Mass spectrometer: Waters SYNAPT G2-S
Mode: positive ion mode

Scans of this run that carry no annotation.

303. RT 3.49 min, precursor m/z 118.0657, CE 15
| m/z | rel. int. |
|---|---|
| 118.065 | 46 |
| 116.063 | 14 |
| 104.057 | 21 |
| 103.054 | 100 |
| 102.049 | 20 |

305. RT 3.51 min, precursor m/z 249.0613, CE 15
| m/z | rel. int. |
|---|---|
| 249.065 | 8 |
| 249.058 | 6 |
| 221.139 | 4 |
| 219.124 | 5 |
| 191.124 | 3 |
| 190.932 | 4 |
| 189.070 | 4 |
| 188.058 | 4 |
| 174.104 | 9 |
| 173.106 | 4 |
| 171.082 | 4 |
| 162.078 | 4 |
| 150.915 | 5 |
| 149.908 | 9 |
| 148.086 | 4 |
| 147.093 | 5 |
| 137.067 | 8 |
| 136.062 | 100 |
| 133.076 | 4 |
| 132.907 | 7 |
| 124.082 | 3 |
| 119.038 | 8 |

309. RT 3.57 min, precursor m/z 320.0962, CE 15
| m/z | rel. int. |
|---|---|
| 262.982 | 5 |
| 250.184 | 7 |
| 235.114 | 3 |
| 235.108 | 3 |
| 234.116 | 7 |
| 199.072 | 4 |
| 188.055 | 100 |
| 177.056 | 13 |
| 170.029 | 3 |
| 163.076 | 3 |
| 158.008 | 4 |
| 156.062 | 4 |
| 153.065 | 3 |
| 142.031 | 4 |
| 135.057 | 4 |
| 131.068 | 5 |
| 131.044 | 9 |
| 130.065 | 4 |
| 120.080 | 3 |
| 120.046 | 4 |
| 115.053 | 5 |
| 112.114 | 3 |

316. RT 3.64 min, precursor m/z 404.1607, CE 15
| m/z | rel. int. |
|---|---|
| 404.163 | 20 |
| 319.095 | 5 |
| 318.097 | 18 |
| 317.092 | 100 |
| 301.099 | 22 |
| 271.085 | 5 |
| 251.070 | 7 |
| 245.096 | 13 |
| 208.086 | 3 |
| 207.080 | 43 |
| 192.057 | 25 |
| 191.996 | 52 |
| 176.080 | 6 |
| 175.072 | 7 |
| 165.995 | 4 |
| 165.010 | 10 |
| 165.005 | 3 |
| 164.002 | 27 |
| 149.015 | 4 |
| 148.007 | 24 |
| 133.062 | 4 |
| 101.016 | 4 |

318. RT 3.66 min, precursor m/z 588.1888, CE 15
| m/z | rel. int. |
|---|---|
| 588.189 | 80 |
| 461.144 | 13 |
| 460.152 | 11 |
| 459.145 | 100 |
| 429.159 | 5 |
| 402.130 | 5 |
| 316.098 | 7 |
| 315.099 | 21 |
| 315.092 | 34 |
| 288.064 | 17 |
| 283.122 | 11 |
| 253.111 | 7 |
| 231.043 | 6 |
| 179.048 | 5 |
| 167.093 | 9 |
| 162.024 | 6 |
| 150.067 | 5 |
| 139.097 | 10 |
| 123.078 | 5 |
| 123.073 | 6 |
| 122.072 | 49 |
| 110.072 | 8 |

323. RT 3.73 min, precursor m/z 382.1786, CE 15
| m/z | rel. int. |
|---|---|
| 339.136 | 3 |
| 338.188 | 3 |
| 331.883 | 4 |
| 249.979 | 4 |
| 221.143 | 5 |
| 207.109 | 3 |
| 189.141 | 3 |
| 186.101 | 10 |
| 185.098 | 100 |
| 177.103 | 3 |
| 170.075 | 5 |
| 157.077 | 6 |
| 146.009 | 3 |
| 140.085 | 4 |
| 136.060 | 3 |
| 129.945 | 3 |
| 127.036 | 4 |
| 126.024 | 13 |
| 125.020 | 11 |
| 122.071 | 3 |
| 110.072 | 6 |
| 103.055 | 4 |

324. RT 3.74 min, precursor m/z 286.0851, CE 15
| m/z | rel. int. |
|---|---|
| 271.121 | 22 |
| 252.967 | 25 |
| 252.949 | 40 |
| 249.928 | 31 |
| 245.878 | 23 |
| 229.871 | 59 |
| 227.888 | 40 |
| 227.879 | 25 |
| 212.869 | 25 |
| 209.875 | 100 |
| 192.871 | 35 |
| 183.141 | 23 |
| 179.065 | 24 |
| 136.064 | 32 |
| 129.943 | 21 |
| 124.042 | 41 |
| 124.038 | 48 |
| 120.045 | 58 |
| 120.038 | 22 |
| 116.020 | 21 |
| 112.050 | 26 |
| 110.069 | 21 |

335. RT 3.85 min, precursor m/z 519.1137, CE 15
| m/z | rel. int. |
|---|---|
| 514.247 | 5 |
| 477.131 | 5 |
| 477.120 | 5 |
| 476.135 | 6 |
| 476.124 | 8 |
| 475.127 | 100 |
| 465.214 | 7 |
| 391.202 | 5 |
| 387.113 | 5 |
| 350.193 | 6 |
| 338.095 | 16 |
| 326.084 | 7 |
| 315.071 | 9 |
| 315.060 | 14 |
| 304.072 | 39 |
| 297.053 | 10 |
| 281.069 | 7 |
| 273.121 | 5 |
| 203.157 | 6 |
| 194.043 | 12 |
| 186.126 | 10 |
| 154.059 | 6 |

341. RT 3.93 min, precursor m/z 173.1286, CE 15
| m/z | rel. int. |
|---|---|
| 162.105 | 57 |
| 161.069 | 57 |
| 156.981 | 54 |
| 156.053 | 77 |
| 148.071 | 46 |
| 143.064 | 74 |
| 136.974 | 59 |
| 110.097 | 100 |

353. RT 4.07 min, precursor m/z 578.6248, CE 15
| m/z | rel. int. |
|---|---|
| 559.743 | 38 |
| 557.214 | 53 |
| 521.265 | 35 |
| 515.911 | 54 |
| 484.538 | 38 |
| 445.235 | 63 |
| 437.231 | 69 |
| 429.882 | 38 |
| 427.725 | 42 |
| 422.211 | 51 |
| 410.213 | 41 |
| 335.696 | 36 |
| 312.050 | 35 |
| 284.920 | 45 |
| 209.100 | 33 |
| 176.082 | 37 |
| 164.116 | 47 |
| 152.080 | 35 |
| 136.059 | 33 |
| 125.113 | 38 |
| 123.055 | 62 |
| 110.071 | 100 |

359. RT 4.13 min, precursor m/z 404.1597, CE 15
| m/z | rel. int. |
|---|---|
| 404.159 | 12 |
| 362.089 | 16 |
| 318.095 | 12 |
| 318.087 | 6 |
| 317.093 | 100 |
| 301.099 | 7 |
| 271.090 | 5 |
| 251.069 | 6 |
| 245.097 | 19 |
| 245.091 | 7 |
| 207.080 | 29 |
| 192.057 | 20 |
| 191.997 | 28 |
| 175.075 | 7 |
| 165.010 | 15 |
| 164.002 | 29 |
| 162.023 | 7 |
| 153.066 | 14 |
| 149.014 | 7 |
| 148.007 | 20 |
| 136.062 | 7 |
| 116.017 | 9 |

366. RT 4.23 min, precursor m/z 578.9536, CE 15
| m/z | rel. int. |
|---|---|
| 578.950 | 95 |
| 576.785 | 40 |
| 550.903 | 38 |
| 548.259 | 35 |
| 533.244 | 34 |
| 494.286 | 44 |
| 439.683 | 44 |
| 359.978 | 41 |
| 302.945 | 41 |
| 300.093 | 41 |
| 300.057 | 35 |
| 297.158 | 38 |
| 250.099 | 45 |
| 249.096 | 40 |
| 184.086 | 33 |
| 169.107 | 65 |
| 164.119 | 61 |
| 164.083 | 39 |
| 143.059 | 34 |
| 129.105 | 83 |
| 120.080 | 40 |
| 110.072 | 100 |

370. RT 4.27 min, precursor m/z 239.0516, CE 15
| m/z | rel. int. |
|---|---|
| 207.074 | 32 |
| 206.090 | 35 |
| 201.994 | 50 |
| 195.068 | 67 |
| 178.102 | 56 |
| 172.085 | 41 |
| 170.074 | 62 |
| 163.976 | 27 |
| 162.053 | 100 |
| 157.061 | 26 |
| 154.076 | 48 |
| 151.912 | 30 |
| 147.041 | 38 |
| 146.101 | 47 |
| 144.042 | 80 |
| 138.094 | 58 |
| 134.072 | 53 |
| 131.953 | 26 |
| 121.078 | 47 |
| 121.052 | 35 |
| 116.958 | 47 |
| 107.064 | 59 |

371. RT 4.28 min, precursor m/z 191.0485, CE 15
| m/z | rel. int. |
|---|---|
| 178.068 | 4 |
| 171.921 | 4 |
| 153.915 | 3 |
| 150.914 | 6 |
| 147.093 | 5 |
| 145.081 | 3 |
| 137.062 | 9 |
| 137.046 | 4 |
| 136.133 | 5 |
| 136.062 | 100 |
| 135.042 | 6 |
| 134.054 | 3 |
| 133.905 | 5 |
| 131.059 | 3 |
| 121.088 | 3 |
| 120.081 | 8 |
| 120.073 | 3 |
| 120.032 | 3 |
| 119.036 | 24 |
| 119.031 | 5 |
| 107.048 | 3 |
| 105.071 | 2 |

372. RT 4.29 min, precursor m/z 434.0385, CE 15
| m/z | rel. int. |
|---|---|
| 434.039 | 100 |
| 374.035 | 8 |
| 373.023 | 3 |
| 372.025 | 4 |
| 340.050 | 5 |
| 322.038 | 6 |
| 309.030 | 4 |
| 296.989 | 6 |
| 239.003 | 3 |
| 237.133 | 3 |
| 221.029 | 4 |
| 217.056 | 5 |
| 214.006 | 6 |
| 213.023 | 14 |
| 195.995 | 8 |
| 195.014 | 3 |
| 189.024 | 4 |
| 174.011 | 5 |
| 132.003 | 4 |
| 129.103 | 5 |
| 117.989 | 3 |
| 112.958 | 3 |

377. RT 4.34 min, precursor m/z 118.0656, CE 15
| m/z | rel. int. |
|---|---|
| 118.068 | 70 |
| 118.063 | 100 |
| 117.060 | 62 |
| 117.056 | 52 |

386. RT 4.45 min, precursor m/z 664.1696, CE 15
| m/z | rel. int. |
|---|---|
| 664.169 | 36 |
| 568.192 | 7 |
| 567.196 | 14 |
| 566.193 | 53 |
| 548.183 | 6 |
| 535.127 | 16 |
| 503.162 | 4 |
| 439.150 | 11 |
| 438.154 | 21 |
| 437.151 | 100 |
| 335.083 | 5 |
| 294.101 | 5 |
| 293.098 | 37 |
| 288.065 | 7 |
| 261.126 | 9 |
| 259.111 | 9 |
| 231.044 | 14 |
| 184.097 | 9 |
| 177.033 | 11 |
| 142.087 | 7 |
| 131.046 | 7 |
| 130.050 | 4 |

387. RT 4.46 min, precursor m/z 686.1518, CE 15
| m/z | rel. int. |
|---|---|
| 686.152 | 100 |
| 668.140 | 11 |
| 590.172 | 6 |
| 589.177 | 13 |
| 588.176 | 46 |
| 559.109 | 7 |
| 558.112 | 11 |
| 557.109 | 52 |
| 477.143 | 8 |
| 476.123 | 10 |
| 461.131 | 7 |
| 460.135 | 12 |
| 459.134 | 56 |
| 429.122 | 11 |
| 413.057 | 27 |
| 403.071 | 15 |
| 347.081 | 15 |
| 333.091 | 11 |
| 315.080 | 40 |
| 285.070 | 6 |
| 278.074 | 8 |
| 259.017 | 7 |

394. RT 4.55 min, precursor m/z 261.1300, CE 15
| m/z | rel. int. |
|---|---|
| 261.130 | 100 |
| 243.120 | 3 |
| 233.082 | 4 |
| 209.125 | 3 |
| 202.122 | 3 |
| 188.087 | 3 |
| 187.004 | 3 |
| 180.104 | 3 |
| 174.861 | 3 |
| 170.064 | 4 |
| 169.937 | 3 |
| 162.098 | 3 |
| 158.085 | 5 |
| 156.067 | 3 |
| 139.898 | 5 |
| 132.902 | 3 |
| 131.054 | 4 |
| 123.081 | 4 |
| 118.065 | 7 |
| 110.071 | 8 |
| 107.050 | 4 |
| 100.966 | 5 |

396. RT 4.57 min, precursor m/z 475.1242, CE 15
| m/z | rel. int. |
|---|---|
| 475.130 | 100 |
| 461.080 | 14 |
| 457.169 | 9 |
| 454.942 | 15 |
| 399.125 | 11 |
| 382.097 | 10 |
| 338.096 | 16 |
| 305.672 | 9 |
| 305.071 | 11 |
| 304.075 | 52 |
| 304.068 | 43 |
| 258.081 | 9 |
| 255.036 | 10 |
| 249.061 | 10 |
| 237.133 | 10 |
| 237.087 | 10 |
| 201.063 | 13 |
| 194.088 | 10 |
| 194.043 | 11 |
| 165.067 | 9 |
| 120.082 | 9 |
| 110.073 | 17 |

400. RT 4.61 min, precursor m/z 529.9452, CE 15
| m/z | rel. int. |
|---|---|
| 521.608 | 32 |
| 518.935 | 24 |
| 518.272 | 32 |
| 508.088 | 29 |
| 478.289 | 31 |
| 462.128 | 28 |
| 446.242 | 46 |
| 427.129 | 36 |
| 419.742 | 25 |
| 410.708 | 37 |
| 401.237 | 35 |
| 314.390 | 31 |
| 242.150 | 28 |
| 238.066 | 29 |
| 232.112 | 28 |
| 208.059 | 47 |
| 186.021 | 31 |
| 175.088 | 26 |
| 159.052 | 46 |
| 129.102 | 100 |
| 114.038 | 24 |
| 110.073 | 31 |

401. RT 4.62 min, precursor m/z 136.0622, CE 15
| m/z | rel. int. |
|---|---|
| 136.064 | 58 |
| 123.306 | 100 |
| 119.716 | 64 |

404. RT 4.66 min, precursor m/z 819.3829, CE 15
| m/z | rel. int. |
|---|---|
| 819.387 | 100 |
| 810.052 | 7 |
| 809.724 | 7 |
| 809.382 | 12 |
| 809.366 | 4 |
| 805.384 | 11 |
| 805.060 | 6 |
| 805.042 | 8 |
| 804.707 | 6 |
| 799.386 | 4 |
| 799.364 | 12 |
| 799.034 | 5 |
| 798.714 | 6 |
| 795.718 | 7 |
| 795.045 | 11 |
| 794.721 | 4 |
| 794.708 | 7 |
| 785.024 | 4 |
| 784.709 | 6 |
| 775.029 | 5 |
| 768.687 | 4 |
| 723.069 | 3 |

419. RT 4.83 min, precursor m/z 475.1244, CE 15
| m/z | rel. int. |
|---|---|
| 475.124 | 100 |
| 444.761 | 5 |
| 433.116 | 4 |
| 399.128 | 8 |
| 387.107 | 5 |
| 340.127 | 7 |
| 338.094 | 4 |
| 315.059 | 10 |
| 305.077 | 6 |
| 304.072 | 50 |
| 297.048 | 4 |
| 288.062 | 4 |
| 273.114 | 5 |
| 263.061 | 6 |
| 237.131 | 4 |
| 237.085 | 5 |
| 216.113 | 11 |
| 201.060 | 4 |
| 196.085 | 4 |
| 194.043 | 12 |
| 184.004 | 5 |
| 149.100 | 4 |

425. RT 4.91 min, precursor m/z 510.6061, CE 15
| m/z | rel. int. |
|---|---|
| 504.853 | 73 |
| 504.239 | 70 |
| 471.691 | 100 |
| 441.236 | 71 |
| 416.708 | 54 |
| 357.015 | 60 |
| 351.220 | 51 |
| 279.061 | 68 |
| 277.027 | 60 |
| 267.138 | 61 |
| 267.076 | 70 |
| 209.088 | 76 |
| 195.074 | 95 |
| 185.114 | 62 |
| 181.098 | 52 |
| 163.098 | 79 |
| 155.080 | 54 |
| 153.064 | 63 |
| 136.060 | 75 |
| 122.075 | 62 |
| 120.078 | 67 |
| 102.055 | 70 |

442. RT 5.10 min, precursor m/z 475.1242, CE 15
| m/z | rel. int. |
|---|---|
| 475.124 | 100 |
| 447.248 | 4 |
| 441.143 | 5 |
| 414.130 | 4 |
| 388.089 | 5 |
| 338.097 | 12 |
| 331.182 | 5 |
| 322.113 | 4 |
| 315.059 | 8 |
| 306.075 | 7 |
| 305.075 | 13 |
| 305.067 | 5 |
| 304.072 | 54 |
| 297.053 | 4 |
| 202.063 | 4 |
| 195.050 | 7 |
| 194.041 | 6 |
| 193.059 | 4 |
| 169.077 | 5 |
| 168.044 | 5 |
| 155.081 | 4 |
| 115.086 | 4 |

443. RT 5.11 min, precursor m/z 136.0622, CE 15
| m/z | rel. int. |
|---|---|
| 136.062 | 77 |
| 119.035 | 100 |
| 115.870 | 10 |
| 111.077 | 8 |
| 109.049 | 8 |

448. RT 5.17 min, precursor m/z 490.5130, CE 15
| m/z | rel. int. |
|---|---|
| 475.253 | 53 |
| 472.236 | 100 |
| 469.776 | 41 |
| 464.144 | 41 |
| 463.754 | 46 |
| 462.699 | 44 |
| 441.736 | 48 |
| 404.200 | 50 |
| 380.213 | 60 |
| 363.149 | 43 |
| 353.197 | 45 |
| 318.835 | 60 |
| 292.187 | 60 |
| 262.122 | 73 |
| 249.096 | 49 |
| 230.134 | 66 |
| 212.018 | 48 |
| 180.076 | 57 |
| 141.070 | 50 |
| 136.075 | 87 |
| 120.082 | 75 |
| 103.054 | 70 |

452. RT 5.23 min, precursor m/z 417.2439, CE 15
| m/z | rel. int. |
|---|---|
| 417.245 | 100 |
| 400.243 | 8 |
| 375.221 | 8 |
| 344.074 | 7 |
| 297.073 | 8 |
| 271.180 | 7 |
| 271.175 | 20 |
| 271.071 | 8 |
| 256.211 | 10 |
| 226.155 | 8 |
| 215.046 | 8 |
| 197.128 | 14 |
| 175.119 | 47 |
| 173.127 | 8 |
| 158.095 | 34 |
| 156.114 | 16 |
| 156.080 | 7 |
| 130.100 | 18 |
| 128.106 | 18 |
| 127.124 | 7 |
| 116.071 | 8 |
| 112.089 | 10 |

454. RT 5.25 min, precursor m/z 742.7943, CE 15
| m/z | rel. int. |
|---|---|
| 742.795 | 100 |
| 741.172 | 4 |
| 734.287 | 13 |
| 726.786 | 4 |
| 726.267 | 4 |
| 725.782 | 5 |
| 719.681 | 4 |
| 689.778 | 6 |
| 689.760 | 3 |
| 686.269 | 4 |
| 685.796 | 5 |
| 685.778 | 7 |
| 685.280 | 8 |
| 678.269 | 4 |
| 677.771 | 6 |
| 677.264 | 5 |
| 676.765 | 4 |
| 668.754 | 5 |
| 655.985 | 3 |
| 654.761 | 4 |
| 654.257 | 4 |
| 648.264 | 5 |

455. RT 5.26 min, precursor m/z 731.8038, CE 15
| m/z | rel. int. |
|---|---|
| 731.800 | 100 |
| 724.804 | 4 |
| 724.791 | 11 |
| 724.288 | 21 |
| 723.793 | 42 |
| 723.697 | 5 |
| 723.291 | 32 |
| 714.793 | 4 |
| 693.285 | 4 |
| 678.654 | 5 |
| 675.291 | 6 |
| 675.277 | 4 |
| 674.798 | 6 |
| 674.781 | 10 |
| 668.622 | 4 |
| 636.040 | 4 |
| 619.971 | 5 |
| 579.753 | 4 |
| 494.724 | 4 |
| 471.769 | 4 |
| 230.111 | 3 |
| 185.091 | 4 |

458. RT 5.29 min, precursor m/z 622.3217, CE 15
| m/z | rel. int. |
|---|---|
| 622.331 | 52 |
| 622.314 | 76 |
| 618.311 | 87 |
| 596.606 | 79 |
| 592.659 | 54 |
| 590.603 | 53 |
| 588.266 | 53 |
| 585.313 | 72 |
| 579.484 | 84 |
| 555.285 | 100 |
| 528.282 | 54 |
| 524.030 | 60 |
| 512.751 | 64 |
| 494.120 | 64 |
| 471.721 | 82 |
| 462.748 | 87 |
| 349.020 | 51 |
| 324.118 | 70 |
| 242.096 | 61 |
| 226.118 | 65 |
| 186.123 | 53 |
| 129.104 | 71 |

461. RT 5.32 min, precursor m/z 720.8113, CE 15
| m/z | rel. int. |
|---|---|
| 717.613 | 49 |
| 716.010 | 82 |
| 711.370 | 52 |
| 701.373 | 100 |
| 687.968 | 56 |
| 686.289 | 51 |
| 676.659 | 52 |
| 676.307 | 53 |
| 673.738 | 61 |
| 663.849 | 56 |
| 661.752 | 51 |
| 659.325 | 80 |
| 645.704 | 53 |
| 645.614 | 49 |
| 616.796 | 81 |
| 614.922 | 62 |
| 585.293 | 53 |
| 580.290 | 56 |
| 578.797 | 54 |
| 574.895 | 57 |
| 453.369 | 50 |
| 213.824 | 69 |

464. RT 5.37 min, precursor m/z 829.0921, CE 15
| m/z | rel. int. |
|---|---|
| 829.093 | 100 |
| 824.431 | 8 |
| 823.767 | 11 |
| 823.438 | 9 |
| 823.418 | 5 |
| 823.082 | 6 |
| 822.700 | 4 |
| 816.783 | 8 |
| 811.360 | 6 |
| 810.294 | 4 |
| 809.740 | 5 |
| 781.059 | 7 |
| 780.422 | 5 |
| 741.899 | 5 |
| 660.291 | 5 |
| 638.343 | 5 |
| 586.811 | 4 |
| 560.311 | 4 |
| 528.768 | 6 |
| 511.217 | 6 |
| 398.399 | 7 |
| 129.100 | 6 |

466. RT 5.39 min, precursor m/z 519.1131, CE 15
| m/z | rel. int. |
|---|---|
| 511.809 | 3 |
| 477.129 | 16 |
| 477.109 | 3 |
| 476.134 | 12 |
| 475.125 | 100 |
| 387.105 | 9 |
| 348.099 | 4 |
| 338.093 | 6 |
| 315.061 | 11 |
| 315.053 | 3 |
| 306.085 | 3 |
| 304.072 | 51 |
| 297.051 | 3 |
| 258.085 | 5 |
| 248.069 | 4 |
| 214.079 | 3 |
| 214.072 | 4 |
| 201.063 | 4 |
| 194.043 | 11 |
| 171.079 | 3 |
| 129.102 | 4 |
| 110.072 | 4 |

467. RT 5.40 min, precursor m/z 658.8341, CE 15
| m/z | rel. int. |
|---|---|
| 658.832 | 100 |
| 654.986 | 21 |
| 649.316 | 19 |
| 643.242 | 15 |
| 636.311 | 16 |
| 620.969 | 19 |
| 616.758 | 23 |
| 616.223 | 16 |
| 613.161 | 15 |
| 601.273 | 19 |
| 585.788 | 15 |
| 565.552 | 15 |
| 539.333 | 16 |
| 385.176 | 26 |
| 375.196 | 18 |
| 240.135 | 38 |
| 180.076 | 14 |
| 172.072 | 21 |
| 140.164 | 18 |
| 129.102 | 46 |
| 114.055 | 22 |
| 110.071 | 24 |

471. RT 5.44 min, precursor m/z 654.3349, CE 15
| m/z | rel. int. |
|---|---|
| 654.331 | 36 |
| 648.965 | 20 |
| 648.328 | 23 |
| 645.321 | 44 |
| 645.257 | 34 |
| 639.477 | 21 |
| 633.292 | 24 |
| 632.045 | 26 |
| 608.342 | 22 |
| 592.504 | 21 |
| 584.661 | 22 |
| 577.268 | 21 |
| 572.266 | 22 |
| 541.773 | 21 |
| 507.606 | 24 |
| 491.368 | 24 |
| 490.032 | 24 |
| 488.141 | 20 |
| 480.244 | 30 |
| 338.406 | 26 |
| 301.068 | 23 |
| 129.103 | 100 |

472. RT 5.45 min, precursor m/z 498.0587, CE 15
| m/z | rel. int. |
|---|---|
| 480.232 | 21 |
| 476.215 | 21 |
| 471.741 | 20 |
| 280.086 | 15 |
| 275.069 | 23 |
| 261.128 | 18 |
| 249.060 | 21 |
| 247.076 | 29 |
| 229.064 | 26 |
| 190.025 | 22 |
| 181.062 | 16 |
| 179.036 | 15 |
| 172.063 | 16 |
| 162.022 | 25 |
| 149.043 | 18 |
| 148.039 | 55 |
| 142.032 | 33 |
| 141.048 | 30 |
| 136.064 | 96 |
| 130.051 | 100 |
| 129.102 | 48 |
| 114.042 | 22 |

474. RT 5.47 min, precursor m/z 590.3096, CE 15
| m/z | rel. int. |
|---|---|
| 586.583 | 88 |
| 574.950 | 78 |
| 574.234 | 78 |
| 567.270 | 70 |
| 566.592 | 72 |
| 565.209 | 79 |
| 560.293 | 71 |
| 499.938 | 88 |
| 497.160 | 90 |
| 496.195 | 86 |
| 490.168 | 71 |
| 488.726 | 71 |
| 474.270 | 86 |
| 442.043 | 71 |
| 428.266 | 74 |
| 420.177 | 79 |
| 295.181 | 88 |
| 259.053 | 85 |
| 232.135 | 67 |
| 226.122 | 75 |
| 129.106 | 95 |
| 129.098 | 100 |

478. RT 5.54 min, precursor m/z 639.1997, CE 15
| m/z | rel. int. |
|---|---|
| 633.833 | 76 |
| 633.618 | 61 |
| 629.882 | 65 |
| 628.198 | 69 |
| 622.232 | 58 |
| 614.840 | 59 |
| 610.286 | 80 |
| 607.383 | 64 |
| 606.232 | 70 |
| 605.740 | 98 |
| 604.560 | 100 |
| 537.612 | 76 |
| 520.622 | 58 |
| 514.419 | 66 |
| 472.684 | 97 |
| 455.704 | 56 |
| 393.178 | 73 |
| 382.267 | 79 |
| 368.193 | 61 |
| 226.154 | 86 |
| 181.097 | 66 |
| 129.103 | 74 |

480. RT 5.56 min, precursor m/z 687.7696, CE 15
| m/z | rel. int. |
|---|---|
| 687.777 | 50 |
| 685.080 | 37 |
| 683.043 | 48 |
| 671.331 | 39 |
| 669.344 | 38 |
| 649.273 | 35 |
| 634.648 | 41 |
| 634.257 | 53 |
| 633.201 | 34 |
| 630.557 | 46 |
| 617.177 | 39 |
| 614.731 | 100 |
| 581.805 | 34 |
| 575.962 | 37 |
| 540.765 | 44 |
| 509.228 | 68 |
| 483.662 | 42 |
| 433.020 | 38 |
| 407.117 | 41 |
| 384.163 | 33 |
| 307.139 | 39 |
| 197.102 | 34 |

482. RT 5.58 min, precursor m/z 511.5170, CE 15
| m/z | rel. int. |
|---|---|
| 511.520 | 41 |
| 507.764 | 47 |
| 500.511 | 95 |
| 479.497 | 65 |
| 459.276 | 43 |
| 451.993 | 50 |
| 433.216 | 34 |
| 426.722 | 57 |
| 425.234 | 44 |
| 405.463 | 61 |
| 399.231 | 50 |
| 398.201 | 34 |
| 340.151 | 36 |
| 296.086 | 73 |
| 287.147 | 82 |
| 221.910 | 36 |
| 183.149 | 44 |
| 120.081 | 100 |
| 115.085 | 47 |
| 112.087 | 66 |
| 110.073 | 66 |
| 102.053 | 38 |

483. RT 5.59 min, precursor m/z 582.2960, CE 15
| m/z | rel. int. |
|---|---|
| 574.797 | 34 |
| 555.341 | 79 |
| 521.602 | 36 |
| 508.563 | 51 |
| 496.695 | 39 |
| 482.217 | 40 |
| 472.868 | 45 |
| 448.763 | 39 |
| 438.186 | 43 |
| 437.241 | 35 |
| 378.126 | 33 |
| 365.149 | 40 |
| 336.172 | 47 |
| 289.165 | 35 |
| 287.095 | 32 |
| 284.164 | 67 |
| 278.153 | 35 |
| 250.116 | 34 |
| 226.114 | 38 |
| 187.106 | 100 |
| 129.103 | 79 |
| 110.070 | 39 |

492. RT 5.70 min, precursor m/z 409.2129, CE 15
| m/z | rel. int. |
|---|---|
| 409.208 | 81 |
| 391.196 | 78 |
| 334.171 | 50 |
| 328.943 | 52 |
| 319.794 | 57 |
| 318.968 | 55 |
| 300.085 | 53 |
| 287.150 | 62 |
| 286.150 | 51 |
| 267.070 | 50 |
| 261.031 | 66 |
| 247.937 | 53 |
| 213.992 | 59 |
| 186.092 | 62 |
| 180.888 | 65 |
| 158.922 | 64 |
| 136.063 | 77 |
| 136.057 | 51 |
| 129.069 | 63 |
| 120.083 | 95 |
| 115.088 | 59 |
| 110.072 | 100 |

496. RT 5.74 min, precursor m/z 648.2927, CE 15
| m/z | rel. int. |
|---|---|
| 648.288 | 100 |
| 646.643 | 5 |
| 639.726 | 5 |
| 630.287 | 5 |
| 605.273 | 7 |
| 605.246 | 6 |
| 605.006 | 9 |
| 604.272 | 14 |
| 592.227 | 10 |
| 583.111 | 9 |
| 574.263 | 7 |
| 561.671 | 7 |
| 539.092 | 6 |
| 515.754 | 5 |
| 501.505 | 9 |
| 496.603 | 9 |
| 496.217 | 5 |
| 489.146 | 6 |
| 451.427 | 7 |
| 399.111 | 6 |
| 246.119 | 8 |
| 110.071 | 6 |

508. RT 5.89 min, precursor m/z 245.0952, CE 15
| m/z | rel. int. |
|---|---|
| 206.121 | 76 |
| 191.054 | 43 |
| 189.867 | 59 |
| 187.910 | 37 |
| 173.003 | 96 |
| 167.075 | 45 |
| 165.000 | 37 |
| 161.012 | 37 |
| 160.995 | 61 |
| 157.893 | 37 |
| 146.963 | 43 |
| 146.078 | 39 |
| 141.048 | 49 |
| 137.984 | 35 |
| 134.906 | 100 |
| 132.904 | 37 |
| 130.909 | 56 |
| 127.865 | 36 |
| 117.023 | 40 |
| 113.030 | 57 |
| 111.894 | 36 |
| 105.071 | 53 |

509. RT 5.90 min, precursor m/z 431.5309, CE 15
| m/z | rel. int. |
|---|---|
| 375.067 | 51 |
| 375.056 | 30 |
| 349.087 | 17 |
| 281.039 | 15 |
| 280.149 | 17 |
| 267.936 | 13 |
| 267.040 | 20 |
| 264.029 | 13 |
| 261.033 | 96 |
| 254.844 | 49 |
| 244.102 | 18 |
| 215.976 | 14 |
| 215.970 | 12 |
| 212.052 | 17 |
| 196.091 | 17 |
| 195.079 | 12 |
| 195.049 | 16 |
| 194.044 | 17 |
| 186.104 | 15 |
| 174.874 | 15 |
| 136.063 | 100 |
| 124.005 | 17 |

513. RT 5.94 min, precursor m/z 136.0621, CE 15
| m/z | rel. int. |
|---|---|
| 136.060 | 53 |
| 119.035 | 100 |
| 110.262 | 43 |

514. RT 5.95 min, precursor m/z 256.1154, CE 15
| m/z | rel. int. |
|---|---|
| 234.899 | 8 |
| 229.872 | 8 |
| 222.083 | 7 |
| 214.918 | 23 |
| 199.073 | 9 |
| 196.920 | 10 |
| 186.105 | 22 |
| 186.097 | 8 |
| 184.089 | 9 |
| 182.856 | 10 |
| 171.834 | 8 |
| 171.084 | 33 |
| 171.079 | 9 |
| 170.062 | 8 |
| 158.928 | 44 |
| 157.014 | 11 |
| 154.069 | 8 |
| 144.911 | 14 |
| 140.918 | 100 |
| 129.000 | 9 |
| 112.922 | 26 |
| 112.050 | 8 |

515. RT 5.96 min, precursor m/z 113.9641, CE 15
| m/z | rel. int. |
|---|---|
| 113.962 | 100 |

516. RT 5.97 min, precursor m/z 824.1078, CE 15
| m/z | rel. int. |
|---|---|
| 824.106 | 100 |
| 821.352 | 12 |
| 751.760 | 12 |
| 725.586 | 11 |
| 721.460 | 11 |
| 701.293 | 11 |
| 671.043 | 10 |
| 671.031 | 13 |
| 654.267 | 9 |
| 575.022 | 45 |
| 557.018 | 27 |
| 495.058 | 16 |
| 478.047 | 10 |
| 477.046 | 97 |
| 460.041 | 10 |
| 459.038 | 50 |
| 379.070 | 13 |
| 379.011 | 64 |
| 361.002 | 27 |
| 323.044 | 12 |
| 299.049 | 9 |
| 281.035 | 10 |

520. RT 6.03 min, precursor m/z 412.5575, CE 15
| m/z | rel. int. |
|---|---|
| 379.009 | 36 |
| 362.003 | 7 |
| 361.006 | 8 |
| 360.996 | 12 |
| 337.060 | 8 |
| 323.042 | 8 |
| 299.045 | 9 |
| 295.050 | 7 |
| 281.033 | 32 |
| 272.096 | 5 |
| 269.966 | 7 |
| 237.043 | 5 |
| 214.916 | 7 |
| 210.033 | 8 |
| 160.925 | 5 |
| 137.067 | 9 |
| 137.061 | 5 |
| 136.931 | 25 |
| 136.062 | 100 |
| 119.033 | 6 |
| 118.923 | 9 |
| 118.918 | 7 |

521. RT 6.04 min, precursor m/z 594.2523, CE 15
| m/z | rel. int. |
|---|---|
| 594.256 | 100 |
| 594.244 | 46 |
| 587.743 | 45 |
| 585.265 | 40 |
| 582.623 | 58 |
| 572.231 | 61 |
| 557.237 | 61 |
| 546.173 | 58 |
| 542.279 | 42 |
| 540.191 | 41 |
| 536.742 | 44 |
| 502.420 | 41 |
| 495.267 | 56 |
| 459.976 | 54 |
| 435.198 | 61 |
| 427.478 | 41 |
| 297.820 | 57 |
| 250.053 | 53 |
| 223.067 | 46 |
| 166.097 | 41 |
| 164.119 | 41 |
| 136.063 | 75 |

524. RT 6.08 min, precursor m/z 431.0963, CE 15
| m/z | rel. int. |
|---|---|
| 256.068 | 16 |
| 255.065 | 100 |
| 254.842 | 3 |
| 227.071 | 5 |
| 199.078 | 2 |
| 199.073 | 5 |
| 181.066 | 3 |
| 153.072 | 3 |
| 137.025 | 3 |
| 136.063 | 3 |
| 123.079 | 4 |
| 110.072 | 4 |

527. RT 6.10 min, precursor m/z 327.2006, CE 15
| m/z | rel. int. |
|---|---|
| 280.987 | 100 |
| 263.127 | 24 |
| 255.832 | 28 |
| 240.963 | 28 |
| 238.069 | 23 |
| 226.866 | 27 |
| 196.992 | 43 |
| 186.043 | 28 |
| 174.877 | 28 |
| 173.897 | 78 |
| 172.863 | 30 |
| 163.083 | 25 |
| 163.020 | 31 |
| 161.989 | 23 |
| 158.927 | 23 |
| 153.887 | 23 |
| 140.918 | 28 |
| 140.913 | 26 |
| 136.061 | 23 |
| 136.007 | 39 |
| 126.968 | 23 |
| 116.933 | 25 |

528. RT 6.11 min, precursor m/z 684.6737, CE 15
| m/z | rel. int. |
|---|---|
| 676.327 | 22 |
| 662.793 | 35 |
| 647.007 | 35 |
| 646.678 | 99 |
| 646.358 | 47 |
| 646.348 | 100 |
| 646.023 | 22 |
| 646.008 | 73 |
| 640.001 | 29 |
| 639.272 | 36 |
| 626.997 | 41 |
| 586.327 | 35 |
| 580.654 | 27 |
| 571.230 | 27 |
| 548.993 | 36 |
| 337.221 | 26 |
| 250.118 | 23 |
| 208.109 | 27 |
| 208.103 | 22 |
| 180.119 | 24 |
| 129.107 | 22 |
| 110.072 | 26 |

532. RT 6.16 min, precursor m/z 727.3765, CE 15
| m/z | rel. int. |
|---|---|
| 727.385 | 35 |
| 707.887 | 27 |
| 692.636 | 17 |
| 663.898 | 15 |
| 656.235 | 17 |
| 656.028 | 40 |
| 656.014 | 40 |
| 655.684 | 100 |
| 655.360 | 19 |
| 655.337 | 27 |
| 650.009 | 27 |
| 639.303 | 15 |
| 588.712 | 16 |
| 506.559 | 16 |
| 385.173 | 20 |
| 369.064 | 17 |
| 297.156 | 48 |
| 169.097 | 25 |
| 147.073 | 14 |
| 141.107 | 45 |
| 133.063 | 17 |
| 130.051 | 16 |

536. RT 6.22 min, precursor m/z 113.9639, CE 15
| m/z | rel. int. |
|---|---|
| 108.329 | 100 |
| 106.107 | 47 |
| 100.371 | 76 |

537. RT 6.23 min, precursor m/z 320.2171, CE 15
| m/z | rel. int. |
|---|---|
| 320.219 | 46 |
| 280.990 | 38 |
| 258.004 | 93 |
| 255.837 | 41 |
| 243.961 | 64 |
| 232.119 | 83 |
| 218.871 | 100 |
| 214.101 | 39 |
| 208.121 | 67 |
| 204.124 | 55 |
| 177.020 | 41 |
| 176.094 | 67 |
| 174.902 | 71 |
| 172.867 | 88 |
| 171.858 | 44 |
| 167.090 | 38 |
| 156.890 | 45 |
| 136.932 | 38 |
| 135.945 | 37 |
| 116.931 | 53 |
| 113.108 | 71 |
| 112.077 | 48 |

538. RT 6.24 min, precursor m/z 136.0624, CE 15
| m/z | rel. int. |
|---|---|
| 119.038 | 100 |
